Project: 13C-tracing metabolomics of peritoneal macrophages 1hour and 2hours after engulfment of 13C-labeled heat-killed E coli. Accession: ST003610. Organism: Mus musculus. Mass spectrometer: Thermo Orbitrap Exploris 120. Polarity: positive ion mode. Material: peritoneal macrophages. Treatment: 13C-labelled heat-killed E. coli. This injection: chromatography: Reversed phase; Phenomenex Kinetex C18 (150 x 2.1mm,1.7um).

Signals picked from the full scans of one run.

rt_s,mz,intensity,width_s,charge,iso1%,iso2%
178,125.107,2.0e5,3,-,-,-
178,101.108,1.7e5,4,-,-,-
178,131.082,1.7e5,4,-,-,-
178,137.082,1.6e5,3,-,-,-
178,196.156,1.3e5,4,-,-,-
178,139.098,1.1e5,4,-,-,-
178,119.082,9.5e4,2,-,-,-
178,170.092,8.8e4,4,-,-,-
178,129.102,6.3e4,8,-,-,-
178,127.123,6.1e4,4,-,-,-
178,169.108,5.9e4,9,-,-,-
178,183.124,5.7e4,8,-,-,-
178,130.134,5.6e4,9,-,-,-
178,540.447,3.1e5,2,1,32,-
178,545.403,1.1e5,2,-,-,-
179,795.574,1.9e5,21,-,-,-
179,247.167,5.5e4,4,-,-,-
179,531.408,1.7e5,20,-,-,-
179,576.466,6.9e4,9,-,-,-
179,496.421,3.0e5,2,1,26,-
179,501.376,1.6e5,2,1,32,-
179,228.196,1.2e5,2,-,-,-
179,244.191,7.1e4,2,-,-,-
180,112.520,1.3e5,3,-,-,-
180,553.390,3.1e5,26,-,-,-
180,792.555,1.9e5,17,-,-,-
180,457.350,2.4e5,2,1,30,-
180,452.395,2.2e5,2,1,28,-
180,413.324,2.1e5,2,1,26,-
180,408.368,1.3e5,2,1,28,-
181,369.298,9.5e4,3,-,-,-
182,393.206,1.9e5,2,1,26,-
182,415.188,1.2e5,2,-,-,-
182,112.520,1.2e5,2,-,-,-
183,793.593,1.2e5,11,-,-,-
183,395.220,9.7e4,2,-,-,-
183,626.484,6.3e4,2,-,-,-
183,756.552,1.1e6,4,1,43,-
183,806.569,6.3e5,20,-,-,-
183,832.584,5.4e5,5,1,45,-
183,766.574,3.5e5,6,1,52,-
183,742.573,2.3e5,2,1,41,-
183,816.589,2.2e5,3,1,51,-
183,560.502,1.8e5,8,-,-,-
183,818.605,1.6e5,8,-,-,-
183,790.574,1.6e5,3,-,-,-
183,856.583,1.5e5,5,1,46,-
183,814.574,1.1e5,4,1,46,-
183,793.559,1.0e5,16,-,-,-
183,788.559,9.4e4,3,1,56,-
183,876.551,7.4e4,3,1,74,-
183,842.604,7.2e4,3,-,-,-
183,740.557,6.6e4,4,-,-,-
183,840.591,6.5e4,4,1,61,-
183,741.558,5.9e4,4,-,-,-
183,86.729,5.7e4,2,-,-,-
183,410.472,9.2e4,6,1,31,-
183,301.075,9.2e4,3,-,-,-
183,794.570,3.1e5,22,-,-,-
183,539.523,9.8e4,6,1,32,-
183,582.458,6.8e4,2,-,-,-
183,520.509,6.5e4,8,-,-,-
184,328.321,8.6e4,2,-,-,-
184,819.609,8.1e4,24,-,-,-
184,112.520,1.1e5,2,-,-,-
184,344.262,6.1e5,3,1,21,6
184,884.607,9.3e4,4,1,43,-
184,176.106,7.7e4,2,-,-,-
184,173.082,6.1e4,7,-,-,-
185,87.092,6.8e5,1,-,-,-
185,538.520,2.5e5,7,-,-,-
185,862.625,1.2e5,4,1,51,-
185,561.505,6.7e4,6,-,-,-
185,510.356,6.4e4,9,-,-,-
185,499.361,6.3e4,2,-,-,-
186,455.334,5.8e4,2,-,-,-
187,112.520,1.2e5,2,-,-,-
187,816.553,8.1e4,20,-,-,-
187,101.071,5.4e5,6,-,-,-
188,370.277,4.0e5,3,1,18,-
188,481.350,5.5e4,2,-,-,-
188,84.064,7.5e4,2,-,-,-
188,730.568,6.1e4,2,-,-,-
189,457.287,7.4e4,2,-,-,-
190,686.542,1.1e5,2,1,35,-
190,479.269,9.3e4,2,-,-,-
190,502.345,8.1e4,2,-,-,-
190,429.373,8.3e4,6,-,-,-
190,810.682,7.5e4,7,-,-,-
190,642.516,1.3e5,2,-,-,-
191,110.522,7.0e4,9,-,-,-
191,97.076,1.1e6,3,-,-,-
191,126.103,1.1e6,3,1,7,-
191,112.087,7.6e5,4,-,-,-
191,169.145,2.1e5,3,-,-,-
191,154.134,1.4e5,3,-,-,-
191,137.082,1.3e5,3,-,-,-
191,110.071,1.1e6,3,-,-,-
191,111.092,8.6e5,3,-,-,-
191,140.082,5.2e5,3,-,-,-
191,101.035,4.9e5,2,-,-,-
191,122.071,4.8e5,4,-,-,-
191,138.103,4.2e5,3,-,-,-
191,136.087,4.2e5,3,-,-,-
191,155.129,3.5e5,2,-,-,-
191,99.092,3.3e5,3,-,-,-
191,140.118,3.2e5,3,-,-,-
191,113.107,3.0e5,3,-,-,-
191,152.118,2.6e5,3,-,-,-
191,95.061,2.4e5,5,-,-,-
191,628.195,2.1e5,2,1,54,32
191,114.103,1.8e5,3,-,-,-
191,125.107,1.8e5,3,-,-,-
191,98.072,1.8e5,3,-,-,-
191,131.082,1.7e5,4,-,-,-
191,142.098,1.6e5,1,-,-,-
191,598.489,1.5e5,2,1,32,-
191,101.108,1.4e5,4,-,-,-
191,115.087,1.3e5,3,-,-,-
191,103.087,1.2e5,3,-,-,-
191,142.134,1.2e5,4,-,-,-
191,425.135,6.5e4,7,-,-,-
191,139.123,6.4e4,3,-,-,-
191,115.123,5.8e4,3,-,-,-
191,129.102,5.4e4,6,-,-,-
192,357.147,3.4e5,6,-,-,-
192,633.151,8.7e4,2,1,45,-
192,603.445,5.3e4,2,-,-,-
192,610.184,7.5e5,10,1,50,32
193,123.079,4.8e5,4,-,-,-
193,554.463,1.7e5,2,1,31,-
193,100.063,6.3e4,13,-,-,-
193,358.151,5.9e4,8,-,-,-
193,471.105,1.2e5,2,-,-,-
193,559.418,8.0e4,2,1,30,-
193,409.183,9.4e5,2,1,19,17
193,172.115,2.1e5,2,-,-,-
193,473.103,7.0e4,2,-,-,-
193,112.520,1.0e5,1,-,-,-
194,510.437,1.7e5,2,1,37,-
194,515.392,1.5e5,2,1,30,-
194,828.552,1.8e5,9,1,56,-
194,471.366,1.8e5,2,1,35,-
194,466.410,1.5e5,2,1,25,-
194,832.665,9.1e4,14,-,-,-
195,112.520,1.1e5,2,-,-,-
195,427.339,1.4e5,2,-,-,-
195,175.098,1.3e5,2,-,-,-
195,814.574,8.3e4,5,-,-,-
195,427.267,5.4e4,10,-,-,-
195,807.572,3.3e5,21,-,-,-
195,422.384,8.8e4,2,-,-,-
195,546.353,7.1e4,9,-,-,-
195,140.068,1.6e5,11,-,-,-
196,788.559,5.9e4,5,-,-,-
196,686.201,5.9e4,14,-,-,-
197,383.313,5.9e4,4,-,-,-
197,182.140,5.5e4,14,-,-,-
197,181.145,1.9e5,3,-,-,-
197,208.156,1.5e5,3,-,-,-
197,196.156,1.2e5,5,-,-,-
197,220.156,1.1e5,3,-,-,-
197,235.167,8.9e4,3,-,-,-
197,222.171,7.8e4,12,-,-,-
197,210.171,6.8e4,5,-,-,-
197,175.098,1.5e5,1,-,-,-
197,524.371,1.2e5,16,-,-,-
197,443.205,7.8e4,3,-,-,-
198,126.103,1.1e6,5,-,-,-
198,108.056,6.1e4,4,-,-,-
198,684.203,1.3e5,11,1,64,-
198,112.520,1.2e5,2,-,-,-
198,424.488,5.7e4,8,-,-,-
199,310.310,1.2e6,2,1,23,-
200,487.231,9.0e4,3,-,-,-
200,165.113,5.5e5,11,-,-,-
200,192.124,3.1e5,11,-,-,-
200,179.129,2.5e5,9,-,-,-
200,175.098,2.4e5,3,-,-,-
200,178.109,2.2e5,2,-,-,-
200,206.140,1.9e5,2,-,-,-
200,190.109,1.9e5,11,-,-,-
200,202.109,1.8e5,8,-,-,-
200,180.124,1.8e5,11,-,-,-
200,204.124,1.4e5,14,-,-,-
200,166.134,1.3e5,2,-,-,-
200,188.093,1.2e5,4,-,-,-
200,219.135,1.1e5,2,-,-,-
200,233.151,1.0e5,2,-,-,-
200,218.140,9.0e4,2,-,-,-
200,154.098,8.9e4,4,-,-,-
200,231.135,8.4e4,4,-,-,-
200,229.120,7.8e4,13,-,-,-
200,181.108,7.7e4,4,-,-,-
200,249.182,7.2e4,6,-,-,-
200,164.101,7.2e4,4,-,-,-
200,195.160,6.7e4,4,-,-,-
200,247.167,6.4e4,2,-,-,-
200,183.160,6.1e4,4,-,-,-
200,141.959,6.0e4,19,-,-,-
200,209.103,5.6e4,6,-,-,-
200,187.098,5.4e4,6,-,-,-
200,112.520,1.3e5,3,-,-,-
201,557.095,7.0e4,6,-,-,-
201,675.424,7.0e4,4,1,52,-
202,541.121,4.9e5,6,1,42,29
202,564.197,2.4e5,6,1,42,26
202,519.139,1.5e5,6,1,41,-
202,670.468,1.0e5,3,1,34,-
202,698.500,8.6e4,3,1,47,-
202,531.258,6.5e4,3,-,-,-
202,97.076,1.2e6,4,-,-,-
202,87.092,1.1e6,4,-,-,-
202,110.071,1.0e6,4,-,-,-
202,112.087,9.3e5,3,-,-,-
202,111.092,8.8e5,4,-,-,-
202,101.071,6.8e5,4,-,-,-
202,101.035,5.5e5,2,-,-,-
202,107.061,1.9e5,2,-,-,-
202,175.098,1.9e5,1,-,-,-
202,137.082,1.9e5,1,-,-,-
202,540.159,1.8e5,6,1,29,-
202,125.071,1.2e5,4,-,-,-
202,170.092,1.0e5,9,-,-,-
202,134.071,8.9e4,4,-,-,-
202,216.125,7.8e4,6,-,-,-
202,121.064,7.5e4,9,-,-,-
202,84.064,7.4e4,6,-,-,-
202,82.053,1.7e5,21,-,-,-
203,358.277,1.2e5,4,1,25,-
203,156.113,5.8e4,13,-,-,-
204,176.106,9.8e4,4,-,-,-
204,217.120,8.6e4,25,-,-,-
204,205.145,5.6e4,12,-,-,-
204,215.104,5.4e4,27,-,-,-
204,112.520,1.3e5,6,-,-,-
205,110.071,1.2e6,4,1,5,-
205,111.092,1.1e6,4,1,6,5
205,112.087,1.0e6,4,1,5,-
205,101.071,8.5e5,3,-,-,-
205,122.071,6.3e5,3,1,5,-
205,138.103,5.6e5,3,-,-,-
205,123.079,5.5e5,4,-,-,-
205,136.087,5.1e5,2,-,-,-
205,167.129,5.0e5,11,1,8,-
205,99.092,4.4e5,4,-,-,-
205,113.107,4.0e5,5,-,-,-
205,149.082,3.9e5,6,-,-,-
205,140.118,3.8e5,3,-,-,-
205,161.082,3.5e5,14,-,-,-
205,169.145,2.8e5,7,-,-,-
205,152.118,2.6e5,11,-,-,-
205,125.107,2.5e5,4,-,-,-
205,150.103,2.3e5,15,-,-,-
205,109.076,2.3e5,3,-,-,-
205,175.098,2.2e5,4,-,-,-
205,114.103,2.2e5,8,-,-,-
205,74.060,2.2e5,6,-,-,-
205,98.072,2.2e5,2,-,-,-
205,101.108,1.7e5,4,-,-,-
205,70.065,1.7e5,2,-,-,-
205,154.134,1.7e5,6,-,-,-
205,120.056,1.6e5,4,-,-,-
205,142.098,1.6e5,5,-,-,-
205,115.087,1.4e5,5,-,-,-
205,142.134,1.3e5,5,-,-,-
205,139.098,1.3e5,5,-,-,-
205,148.087,1.2e5,6,-,-,-
205,191.129,1.2e5,5,-,-,-
205,103.087,1.1e5,3,-,-,-
205,96.068,1.0e5,2,-,-,-
205,164.118,9.6e4,8,-,-,-
205,147.067,9.5e4,2,-,-,-
205,135.079,9.3e4,3,-,-,-
205,119.082,9.2e4,2,-,-,-
205,152.082,9.0e4,5,-,-,-
205,123.092,7.8e4,3,-,-,-
205,169.108,7.7e4,5,-,-,-
205,96.056,7.6e4,3,-,-,-
205,108.056,7.5e4,3,-,-,-
205,162.103,7.4e4,4,-,-,-
205,183.124,7.0e4,5,-,-,-
205,154.117,6.8e4,12,-,-,-
205,144.113,6.6e4,2,-,-,-
205,127.087,6.6e4,5,-,-,-
205,157.145,5.8e4,5,-,-,-
205,127.123,5.7e4,3,-,-,-
205,193.108,5.7e4,24,-,-,-
206,84.064,7.7e4,5,-,-,-
207,439.150,8.4e4,5,-,-,-
207,127.106,7.1e4,8,-,-,-
207,371.163,2.4e5,5,1,22,-
207,764.523,1.9e5,12,1,50,-
208,786.505,5.6e4,12,-,-,-
208,140.082,4.6e5,3,-,-,-
208,107.061,1.6e5,3,-,-,-
209,123.079,5.1e5,2,1,8,-
209,95.061,2.5e5,5,-,-,-
209,96.068,1.1e5,3,-,-,-
209,381.352,5.6e4,5,-,-,-
209,163.098,7.8e5,7,-,-,-
209,177.113,2.8e5,15,-,-,-
209,176.093,1.2e5,18,-,-,-
209,216.125,7.5e4,7,-,-,-
210,129.066,2.0e5,3,-,-,-
210,153.114,9.7e5,3,-,-,-
210,151.098,6.1e5,3,-,-,-
210,155.129,3.7e5,3,-,-,-
210,194.140,2.9e5,3,-,-,-
210,131.082,2.3e5,3,-,-,-
210,193.145,1.0e5,5,-,-,-
210,221.151,7.8e4,12,-,-,-
210,177.077,6.3e4,4,-,-,-
210,173.082,6.2e4,4,-,-,-
210,168.113,6.1e4,12,-,-,-
210,243.136,5.3e4,13,-,-,-
210,159.067,5.3e4,6,-,-,-
211,553.390,2.3e5,9,1,41,-
211,175.098,1.5e5,2,-,-,-
211,112.520,9.8e4,2,-,-,-
211,748.528,1.5e5,18,-,-,-
211,531.408,1.1e5,6,-,-,-
211,576.466,6.0e4,4,-,-,-
212,84.064,6.4e4,1,-,-,-
212,407.346,5.8e4,13,-,-,-
213,112.018,1.1e6,12,-,-,-
213,112.520,9.7e4,4,-,-,-
213,441.355,6.0e4,2,-,-,-
214,175.098,1.8e5,2,-,-,-
214,200.093,1.4e5,2,-,-,-
214,165.077,8.5e4,15,-,-,-
214,214.109,5.9e4,14,-,-,-
215,425.215,2.8e5,38,-,-,-
215,391.284,2.7e5,2,1,25,-
215,413.266,1.6e5,2,1,28,-
216,175.098,1.4e5,1,-,-,-
216,790.573,1.6e5,5,-,-,-
216,189.113,9.2e4,4,-,-,-
216,112.520,1.2e5,3,-,-,-
216,707.500,8.7e4,1,-,-,-
217,76.039,8.9e4,4,-,-,-
217,90.977,7.4e5,26,-,-,-
217,429.373,8.8e4,4,-,-,-
217,70.065,1.2e5,2,-,-,-
218,765.401,7.7e4,2,1,41,-
218,430.381,6.8e4,6,-,-,-
218,90.977,9.9e5,1,-,-,-
218,527.392,5.4e4,2,-,-,-
220,747.524,7.4e4,7,-,-,-
220,686.439,1.0e6,6,-,-,-
220,793.527,2.6e5,2,1,43,12
220,86.079,1.5e5,4,-,-,-
220,706.497,1.5e5,7,-,-,-
220,436.342,1.2e5,2,-,-,-
220,803.544,9.1e4,2,-,-,-
220,149.023,8.0e4,2,-,-,-
220,426.218,6.5e4,6,-,-,-
220,726.463,1.4e5,5,1,48,-
220,316.848,7.7e4,5,-,-,-
220,448.291,6.7e4,3,-,-,-
220,164.043,5.8e4,8,-,-,-
221,294.939,6.3e5,3,-,-,-
221,326.877,3.0e5,4,-,-,-
221,118.123,9.7e4,4,-,-,-
221,454.293,8.0e4,2,-,-,-
221,429.240,7.6e4,2,-,-,-
221,721.508,7.2e4,4,-,-,-
221,116.144,7.1e5,4,1,7,-
221,430.914,5.4e5,3,-,-,-
221,796.524,3.0e5,5,-,-,-
221,736.544,2.9e5,2,1,47,-
221,78.724,2.8e5,3,-,-,-
221,498.901,2.6e5,3,-,-,-
221,740.521,2.0e5,4,-,-,-
221,164.143,1.8e5,90,-,-,-
221,229.137,1.5e5,42,-,-,-
221,78.835,1.2e5,3,-,-,-
221,722.511,1.1e5,5,-,-,-
221,76.160,1.0e5,6,-,-,-
221,123.964,1.0e5,3,-,-,-
221,462.852,1.0e5,3,-,-,-
221,864.512,9.3e4,4,-,-,-
221,764.575,9.0e4,2,-,-,-
221,438.503,8.5e4,4,-,-,-
221,762.503,7.8e4,4,-,-,-
221,792.608,7.6e4,2,-,-,-
221,388.851,7.2e4,3,-,-,-
221,75.609,7.0e4,4,-,-,-
221,812.519,6.8e4,4,-,-,-
221,453.166,6.5e4,4,-,-,-
221,103.956,6.4e4,4,-,-,-
221,456.839,6.0e4,2,-,-,-
221,73.718,5.5e4,4,-,-,-
221,158.964,1.2e6,4,-,-,-
221,122.097,1.1e6,26,1,9,-
221,774.541,8.7e5,8,1,46,12
221,213.142,7.8e5,83,1,9,-
221,216.923,7.2e5,4,-,-,-
221,362.926,6.9e5,3,-,-,-
221,731.492,4.1e5,3,1,50,12
